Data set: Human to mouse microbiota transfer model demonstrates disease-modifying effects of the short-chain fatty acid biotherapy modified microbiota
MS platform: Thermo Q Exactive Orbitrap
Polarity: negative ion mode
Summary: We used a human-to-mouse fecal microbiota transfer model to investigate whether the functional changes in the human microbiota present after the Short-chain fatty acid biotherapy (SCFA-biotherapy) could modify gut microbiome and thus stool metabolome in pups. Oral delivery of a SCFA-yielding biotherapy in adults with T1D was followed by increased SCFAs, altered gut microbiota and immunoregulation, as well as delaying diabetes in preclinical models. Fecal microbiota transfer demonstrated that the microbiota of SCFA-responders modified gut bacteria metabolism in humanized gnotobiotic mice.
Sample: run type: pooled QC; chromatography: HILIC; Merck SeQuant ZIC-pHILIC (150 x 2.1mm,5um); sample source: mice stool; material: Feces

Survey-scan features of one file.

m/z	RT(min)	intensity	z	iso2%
483.273	3.58	5.0e6	-	-
501.172	3.58	3.8e6	-	-
92.065	3.58	3.1e6	-	-
213.186	3.59	1.5e7	-	-
162.023	3.59	4.7e6	-	-
295.228	3.61	3.8e7	-	-
300.262	3.61	1.6e7	-	-
309.207	3.61	5.2e6	-	-
510.290	3.61	3.3e6	-	-
297.243	3.62	7.9e7	-	-
199.170	3.62	1.8e7	-	-
271.228	3.62	1.7e7	1	-
228.205	3.62	1.3e7	-	-
322.117	3.62	1.3e7	-	-
394.169	3.62	1.2e7	-	-
524.299	3.62	5.2e6	-	-
226.112	3.64	5.5e6	-	-
396.184	3.65	8.9e6	-	-
553.319	3.65	5.3e6	-	-
281.130	3.67	3.1e7	-	-
289.128	3.67	1.6e7	-	-
380.153	3.67	6.9e6	-	-
320.228	3.67	6.4e6	-	-
279.173	3.67	5.4e6	-	-
313.238	3.70	5.6e7	1	-
312.227	3.70	4.0e6	-	-
353.269	3.71	8.3e6	-	-
281.632	3.73	1.3e7	-	-
488.276	3.73	6.1e6	1	-
211.134	3.73	5.1e6	-	-
486.224	3.73	5.0e6	-	-
337.311	3.73	3.1e6	-	-
482.302	3.73	3.0e6	-	-
255.133	3.74	6.3e6	-	-
349.692	3.74	3.5e6	-	-
377.232	3.74	2.9e6	-	-
496.269	3.76	6.3e6	-	-
269.176	3.76	3.2e6	-	-
554.318	3.76	3.2e6	-	-
583.279	3.77	3.5e6	-	-
382.169	3.77	3.3e6	-	-
315.254	3.79	1.8e7	1	-
483.312	3.79	1.2e7	-	-
485.327	3.80	2.0e7	-	-
255.635	3.80	4.4e6	-	-
491.319	3.80	3.4e6	-	-
323.125	3.82	2.0e7	2	-
171.139	3.82	4.8e6	-	-
531.300	3.83	1.0e7	1	-
247.162	3.83	3.1e6	-	-
394.132	3.85	5.2e6	-	-
157.123	3.87	1.5e7	1	-
316.135	3.87	4.7e6	-	-
305.176	3.87	3.4e6	-	-
267.634	3.88	2.9e6	-	-
279.181	3.91	5.7e6	-	-
579.263	3.91	3.7e6	-	-
412.179	3.93	6.3e6	-	-
580.325	3.93	3.8e6	-	-
482.252	3.94	8.2e6	-	-
297.113	3.94	6.4e6	-	-
377.232	3.94	3.0e6	-	-
456.356	3.94	3.0e6	-	-
486.330	3.96	7.6e6	-	-
498.290	3.96	6.3e6	-	-
359.190	3.96	5.4e6	-	-
291.137	3.96	5.3e6	-	-
375.290	3.96	3.1e6	-	-
287.223	3.99	4.6e6	-	-
478.294	3.99	4.5e6	-	-
322.244	3.99	4.5e6	-	-
179.091	4.00	8.0e6	-	-
389.270	4.00	3.9e6	-	-
433.332	4.02	3.2e6	-	-
395.168	4.03	3.4e6	-	-
447.347	4.03	3.2e6	-	-
279.293	4.05	3.2e6	-	-
316.634	4.05	3.1e6	-	-
289.630	4.09	6.9e6	-	-
476.277	4.09	4.4e6	-	-
565.283	4.11	1.5e7	1	-
453.283	4.11	7.9e6	-	-
556.326	4.11	7.0e6	-	-
282.138	4.12	1.3e8	2	-
311.223	4.12	1.1e7	-	-
290.637	4.14	1.7e7	-	-
331.248	4.14	7.4e6	-	-
155.609	4.14	3.4e6	-	-
571.288	4.14	3.1e6	-	-
452.278	4.15	2.9e7	-	-
155.108	4.15	9.1e6	-	-
279.191	4.15	6.5e6	-	-
329.232	4.17	1.2e7	1	-
339.156	4.18	1.5e7	1	-
279.183	4.18	9.9e6	-	-
281.274	4.18	3.2e6	-	-
455.352	4.20	9.4e6	-	-
438.262	4.21	4.2e7	-	-
581.278	4.21	6.1e6	-	-
375.184	4.21	5.0e6	-	-
256.140	4.21	3.2e6	-	-
290.136	4.26	4.6e7	-	-
403.270	4.26	8.9e6	1	-
484.316	4.26	4.3e6	-	-
436.283	4.26	3.5e6	-	-
277.156	4.26	3.4e6	-	-
439.266	4.27	9.6e6	1	-
649.345	4.32	6.0e6	-	-
393.228	4.32	4.4e6	-	-
373.259	4.33	3.6e6	-	-
458.372	4.38	8.8e6	1	-
284.646	4.39	3.9e6	-	-
471.347	4.41	7.7e6	-	-
187.088	4.41	6.1e6	-	-
295.657	4.41	4.3e6	-	-
591.317	4.41	3.5e6	-	-
297.171	4.42	4.8e6	-	-
410.228	4.42	3.5e6	-	-
373.169	4.42	3.1e6	-	-
473.363	4.44	1.4e7	-	-
279.284	4.45	2.9e6	-	-
295.155	4.47	1.0e7	-	-
424.247	4.47	9.8e6	-	-
488.346	4.47	9.2e6	-	-
516.285	4.47	7.8e6	-	-
503.337	4.47	7.4e6	-	-
457.368	4.48	2.7e7	-	-
296.163	4.48	4.7e6	-	-
512.268	4.51	5.9e6	-	-
474.367	4.53	4.9e6	-	-
515.287	4.56	2.9e7	-	-
487.342	4.56	2.6e7	-	-
251.056	4.56	5.0e6	-	-
391.285	4.57	2.9e7	-	-
294.148	4.57	3.2e6	2	-
489.356	4.59	6.5e6	1	-
288.620	4.59	4.0e6	-	-
182.046	4.60	3.7e6	-	-
514.284	4.63	9.7e7	-	-
405.265	4.63	1.5e7	-	-
112.985	4.63	1.5e7	-	-
392.289	4.63	8.3e6	-	-
229.155	4.63	6.9e6	-	-
241.087	4.63	3.9e6	-	-
313.108	4.63	3.8e6	-	-
143.108	4.63	3.6e6	-	-
406.268	4.68	4.8e6	-	-
327.217	4.69	1.0e7	1	-
409.222	4.69	1.0e7	-	-
427.234	4.69	6.8e6	-	-
491.285	4.69	6.7e6	1	-
367.212	4.69	5.1e6	1	-
385.223	4.69	4.6e6	-	-
264.139	4.69	4.1e6	2	-
300.141	4.69	3.8e6	-	-
214.610	4.69	3.5e6	-	-
369.228	4.69	3.3e6	-	-
519.329	4.69	3.3e6	-	-
466.293	4.69	3.2e6	-	-
128.035	4.69	3.1e6	-	-
200.594	4.69	3.0e6	-	-
528.264	4.69	2.9e6	-	-
423.203	4.69	2.9e6	-	-
283.146	4.71	4.8e8	2	-
249.150	4.71	7.8e7	2	-
567.299	4.71	7.4e7	1	11
250.158	4.71	4.8e7	2	-
257.147	4.71	3.8e7	2	-
196.094	4.71	2.6e7	2	-
499.306	4.71	1.9e7	1	-
393.195	4.71	1.8e7	1	-
234.109	4.71	1.2e7	2	-
235.118	4.71	1.2e7	2	-
210.126	4.71	1.1e7	2	-
204.091	4.71	1.0e7	2	-
195.085	4.71	8.3e6	2	-
164.113	4.71	7.9e6	-	-
409.192	4.71	6.5e6	1	-
411.238	4.71	5.7e6	-	-
186.081	4.71	5.2e6	-	-
263.130	4.71	4.9e6	-	-
341.197	4.71	4.9e6	-	-
383.207	4.71	4.6e6	-	-
458.276	4.71	4.6e6	-	-
619.297	4.71	4.3e6	-	-
471.241	4.71	4.2e6	2	-
638.312	4.71	3.9e6	-	-
298.133	4.71	3.6e6	-	-
407.208	4.71	3.6e6	1	-
163.105	4.71	3.5e6	-	-
233.102	4.71	3.4e6	2	-
373.169	4.71	3.4e6	1	-
387.238	4.71	3.2e6	-	-
228.634	4.71	3.2e6	-	-
407.175	4.71	3.0e6	-	-
432.243	4.71	3.0e6	-	-
501.322	4.72	2.4e7	1	-
291.144	4.72	1.6e7	2	-
421.259	4.72	5.5e6	-	-
194.078	4.72	5.5e6	-	-
